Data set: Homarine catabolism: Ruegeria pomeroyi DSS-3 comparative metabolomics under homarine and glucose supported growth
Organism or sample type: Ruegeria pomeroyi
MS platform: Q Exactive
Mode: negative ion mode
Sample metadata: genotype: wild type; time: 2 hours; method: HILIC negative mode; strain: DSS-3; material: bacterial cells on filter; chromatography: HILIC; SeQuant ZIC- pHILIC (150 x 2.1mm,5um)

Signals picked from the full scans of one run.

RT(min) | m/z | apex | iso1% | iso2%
1.34 | 197.1542 | 5.3e4 | - | -
1.34 | 161.0456 | 4.7e4 | - | -
1.36 | 293.1759 | 2.2e5 | 19 | -
1.36 | 353.0099 | 1.9e5 | - | -
1.36 | 237.0352 | 1.6e5 | - | -
1.36 | 168.9885 | 8.3e4 | - | -
1.36 | 224.0561 | 6.8e4 | - | -
1.36 | 381.0552 | 4.3e4 | - | -
1.36 | 212.9789 | 4.1e4 | - | -
1.37 | 241.1443 | 7.5e4 | - | -
1.37 | 66.0085 | 7.3e4 | - | -
1.37 | 273.0027 | 5.9e4 | - | -
1.37 | 387.1693 | 4.2e4 | - | -
1.37 | 123.0666 | 4.0e4 | - | -
1.37 | 135.0554 | 3.7e4 | - | -
1.39 | 170.9960 | 4.5e4 | - | -
1.40 | 61.0167 | 1.4e5 | - | -
1.40 | 201.1491 | 4.7e4 | - | -
1.40 | 345.1709 | 3.6e4 | - | -
1.40 | 152.0457 | 3.6e4 | - | -
1.42 | 317.0428 | 4.4e4 | - | -
1.42 | 185.1541 | 4.2e4 | - | -
1.44 | 401.0877 | 1.1e5 | - | -
1.44 | 118.9915 | 6.4e4 | - | -
1.44 | 207.0658 | 4.4e4 | - | -
1.44 | 100.0029 | 4.1e4 | - | -
1.44 | 319.1035 | 4.0e4 | - | -
1.44 | 98.0348 | 3.8e4 | - | -
1.45 | 171.1382 | 1.9e5 | - | -
1.45 | 162.9815 | 1.0e5 | - | -
1.45 | 173.1175 | 9.2e4 | - | -
1.45 | 329.1275 | 4.2e4 | - | -
1.45 | 203.0132 | 4.1e4 | - | -
1.47 | 253.1444 | 6.1e4 | - | -
1.47 | 229.1442 | 4.9e4 | - | -
1.47 | 187.1334 | 4.8e4 | - | -
1.48 | 199.1334 | 3.7e5 | 13 | -
1.48 | 213.1492 | 5.6e4 | - | -
1.48 | 313.1447 | 5.1e4 | - | -
1.48 | 221.0815 | 4.9e4 | - | -
1.48 | 225.1128 | 4.7e4 | - | -
1.48 | 173.0047 | 4.4e4 | - | -
1.48 | 88.9868 | 3.8e4 | - | -
1.50 | 423.2964 | 7.0e4 | - | -
1.50 | 193.1074 | 5.3e4 | - | -
1.50 | 207.0294 | 3.5e4 | - | -
1.51 | 211.1334 | 5.2e4 | - | -
1.51 | 363.2387 | 4.4e4 | - | -
1.53 | 365.2543 | 8.4e4 | - | -
1.53 | 115.0057 | 4.4e4 | - | -
1.54 | 288.9975 | 1.3e5 | - | -
1.54 | 215.1649 | 4.8e4 | - | -
1.54 | 347.1863 | 3.8e4 | - | -
1.56 | 154.0864 | 9.5e4 | - | -
1.56 | 72.9919 | 4.2e4 | - | -
1.56 | 78.9177 | 3.9e4 | - | -
1.57 | 319.1397 | 2.2e5 | 24 | -
1.57 | 173.0224 | 4.7e4 | - | -
1.57 | 305.1970 | 3.8e4 | - | -
1.59 | 179.0342 | 9.2e4 | - | -
1.59 | 267.1239 | 4.2e4 | - | -
1.59 | 307.2127 | 3.9e4 | - | -
1.60 | 185.1176 | 7.5e4 | - | -
1.60 | 71.0126 | 6.4e4 | - | -
1.60 | 61.0089 | 3.6e4 | - | -
1.60 | 283.6298 | 3.5e4 | - | -
1.62 | 141.0005 | 8.9e4 | - | -
1.62 | 503.1438 | 4.5e4 | - | -
1.62 | 181.0498 | 3.5e4 | - | -
1.63 | 76.9868 | 9.7e4 | - | -
1.63 | 251.0923 | 4.6e4 | - | -
1.63 | 213.0224 | 4.3e4 | - | -
1.63 | 194.9392 | 3.6e4 | - | -
1.65 | 61.0169 | 1.3e5 | - | -
1.65 | 197.0814 | 8.8e4 | - | -
1.65 | 61.0042 | 4.2e4 | - | -
1.66 | 103.0388 | 1.7e5 | - | -
1.66 | 159.0066 | 7.8e4 | - | -
1.66 | 275.1137 | 6.2e4 | - | -
1.66 | 228.0695 | 5.1e4 | - | -
1.66 | 265.1575 | 3.8e4 | - | -
1.66 | 257.1758 | 3.8e4 | - | -
1.66 | 201.1128 | 3.5e4 | - | -
1.68 | 242.1759 | 8.9e4 | - | -
1.68 | 283.6374 | 4.7e4 | - | -
1.68 | 165.0188 | 4.5e4 | - | -
1.68 | 226.9369 | 4.3e4 | - | -
1.69 | 171.1018 | 2.1e5 | 14 | -
1.71 | 116.0243 | 5.0e4 | - | -
1.71 | 119.0604 | 4.6e4 | - | -
1.72 | 68.0130 | 3.3e5 | - | -
1.72 | 134.0349 | 3.2e5 | - | -
1.72 | 136.0507 | 3.1e5 | - | -
1.72 | 121.0508 | 2.6e5 | - | -
1.72 | 148.0507 | 2.3e5 | - | -
1.72 | 110.0348 | 2.2e5 | - | -
1.72 | 150.0664 | 2.2e5 | - | -
1.72 | 171.0668 | 2.0e5 | - | -
1.72 | 147.0667 | 2.0e5 | - | -
1.72 | 163.0617 | 2.0e5 | - | -
1.72 | 131.0353 | 1.9e5 | - | -
1.72 | 124.0505 | 1.7e5 | - | -
1.72 | 111.0552 | 1.7e5 | - | -
1.72 | 159.0667 | 1.6e5 | - | -
1.72 | 122.0348 | 1.6e5 | - | -
1.72 | 186.0778 | 1.6e5 | - | -
1.72 | 138.0663 | 1.4e5 | - | -
1.72 | 93.0082 | 1.3e5 | - | -
1.72 | 175.0618 | 1.1e5 | - | -
1.72 | 177.0774 | 1.1e5 | - | -
1.72 | 125.0345 | 9.8e4 | - | -
1.72 | 144.0558 | 9.5e4 | - | -
1.72 | 149.0460 | 9.4e4 | - | -
1.72 | 333.1192 | 9.0e4 | - | -
1.72 | 190.0728 | 6.3e4 | - | -
1.72 | 98.0348 | 5.9e4 | - | -
1.72 | 161.0459 | 5.7e4 | - | -
1.72 | 138.0299 | 5.4e4 | - | -
1.72 | 146.0350 | 5.2e4 | - | -
1.72 | 72.9919 | 5.0e4 | - | -
1.72 | 225.0890 | 4.9e4 | - | -
1.72 | 112.0504 | 4.4e4 | - | -
1.72 | 101.0345 | 3.9e4 | - | -
1.72 | 214.9682 | 3.6e4 | - | -
1.72 | 225.0764 | 3.5e4 | - | -
1.76 | 214.0799 | 1.7e5 | - | -
1.76 | 273.0980 | 4.6e4 | - | -
1.77 | 207.0117 | 1.7e5 | - | -
1.77 | 169.0135 | 6.9e4 | - | -
1.79 | 66.0085 | 2.5e5 | - | -
1.79 | 227.0921 | 1.5e5 | - | -
1.79 | 182.0452 | 8.0e4 | - | -
1.79 | 152.0457 | 6.5e4 | - | -
1.79 | 84.0272 | 5.6e4 | - | -
1.79 | 94.0286 | 4.6e4 | - | -
1.80 | 155.0704 | 5.1e4 | - | -
1.80 | 199.0972 | 4.5e4 | - | -
1.80 | 218.9964 | 4.0e4 | - | -
1.80 | 228.1603 | 3.5e4 | - | -
1.82 | 187.1333 | 1.1e5 | - | -
1.82 | 229.1443 | 7.8e4 | - | -
1.82 | 265.1572 | 4.0e4 | - | -
1.82 | 199.0611 | 3.8e4 | - | -
1.82 | 119.0240 | 3.4e4 | - | -
1.83 | 255.0874 | 1.0e5 | - | -
1.83 | 185.1175 | 5.2e4 | - | -
1.85 | 375.1295 | 5.6e4 | - | -
1.87 | 152.0166 | 6.4e4 | - | -
1.87 | 225.0073 | 6.3e4 | - | -
1.87 | 182.1542 | 4.5e4 | - | -
1.88 | 199.0065 | 1.9e5 | - | -
1.88 | 129.0546 | 1.1e5 | - | -
1.88 | 100.0028 | 3.5e4 | - | -
1.90 | 183.1019 | 1.4e5 | - | -
1.90 | 196.0102 | 5.8e4 | - | -
1.90 | 123.9010 | 3.5e4 | - | -
1.91 | 61.0166 | 1.3e5 | - | -
1.91 | 165.0189 | 5.0e4 | - | -
1.93 | 305.1240 | 1.0e5 | - | -
1.93 | 163.0392 | 7.3e4 | - | -
1.93 | 194.9393 | 6.4e4 | - | -
1.93 | 108.9951 | 4.9e4 | - | -
1.93 | 226.9274 | 4.6e4 | - | -
1.93 | 145.0860 | 3.7e4 | - | -
1.95 | 224.9847 | 2.7e5 | - | -
1.95 | 61.0006 | 2.3e5 | - | -
1.95 | 180.0329 | 1.3e5 | - | -
1.95 | 137.0234 | 7.7e4 | - | -
1.95 | 173.9566 | 5.4e4 | - | -
1.95 | 157.0111 | 4.6e4 | - | -
1.95 | 272.8833 | 4.2e4 | - | -
1.95 | 108.0385 | 4.1e4 | - | -
1.95 | 183.0663 | 4.0e4 | - | -
1.95 | 215.0923 | 3.5e4 | - | -
1.96 | 187.0607 | 1.0e5 | - | -
1.96 | 157.0861 | 7.4e4 | - | -
1.96 | 296.1421 | 7.4e4 | - | -
1.98 | 138.0186 | 3.7e5 | - | -
1.98 | 171.0114 | 1.9e5 | - | -
1.98 | 165.0773 | 4.8e4 | - | -
1.98 | 164.0821 | 4.8e4 | - | -
1.98 | 248.0798 | 4.6e4 | - | -
1.98 | 183.0818 | 4.2e4 | - | -
1.99 | 102.0549 | 1.3e5 | - | -
1.99 | 148.0697 | 9.7e4 | - | -
1.99 | 169.0659 | 7.0e4 | - | -
1.99 | 115.0057 | 4.8e4 | - | -
2.01 | 173.0821 | 1.1e5 | - | -
2.01 | 162.0665 | 8.4e4 | - | -
2.01 | 161.0823 | 8.3e4 | - | -
2.01 | 67.0289 | 7.6e4 | - | -
2.01 | 172.0620 | 7.5e4 | - | -
2.01 | 123.0189 | 6.2e4 | - | -
2.01 | 119.0603 | 4.7e4 | - | -
2.01 | 150.0823 | 4.3e4 | - | -
2.02 | 146.0238 | 1.1e5 | - | -
2.02 | 373.0809 | 8.2e4 | - | -
2.02 | 164.0345 | 5.4e4 | - | -
2.02 | 80.9156 | 3.9e4 | - | -
2.04 | 66.0085 | 2.1e5 | - | -
